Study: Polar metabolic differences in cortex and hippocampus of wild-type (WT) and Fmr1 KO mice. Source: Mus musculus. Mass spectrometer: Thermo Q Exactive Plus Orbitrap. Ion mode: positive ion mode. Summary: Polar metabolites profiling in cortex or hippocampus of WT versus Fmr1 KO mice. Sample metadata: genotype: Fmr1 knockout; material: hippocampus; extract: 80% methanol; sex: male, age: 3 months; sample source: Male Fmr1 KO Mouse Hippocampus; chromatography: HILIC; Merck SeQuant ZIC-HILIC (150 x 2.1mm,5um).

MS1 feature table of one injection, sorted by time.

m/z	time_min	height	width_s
472.275	1.95	4.4e5	13
304.248	1.95	4.0e5	13
684.272	1.95	3.7e5	8
213.148	1.95	3.1e5	20
324.201	1.95	3.1e5	11
191.143	1.95	3.0e5	24
173.132	1.95	2.9e5	20
267.180	1.95	2.7e5	10
343.295	1.95	2.6e5	10
107.049	1.95	2.5e5	28
186.149	1.95	2.3e5	8
219.174	1.95	1.9e5	40
83.050	1.95	1.9e5	20
202.180	1.95	1.5e5	8
163.148	1.98	6.2e5	10
172.133	1.98	5.6e5	27
526.258	1.98	5.4e5	8
183.102	1.98	5.1e5	20
428.248	1.98	4.7e5	8
227.164	1.98	3.1e5	17
201.127	1.98	3.0e5	17
132.102	1.98	2.6e5	10
371.227	1.98	2.1e5	6
138.128	1.98	2.0e5	6
342.263	1.98	1.9e5	8
249.148	1.98	1.8e5	31
411.222	1.98	1.6e5	6
316.248	2.00	6.2e5	10
353.232	2.00	5.8e5	16
223.154	2.00	4.8e5	10
243.206	2.00	2.6e5	8
243.170	2.00	2.0e5	7
161.096	2.00	2.0e5	31
327.216	2.00	2.0e5	10
618.333	2.00	2.0e5	6
394.222	2.00	1.8e5	8
327.201	2.02	1.0e6	8
490.285	2.02	6.3e5	7
620.364	2.02	5.5e5	7
156.138	2.02	4.9e5	19
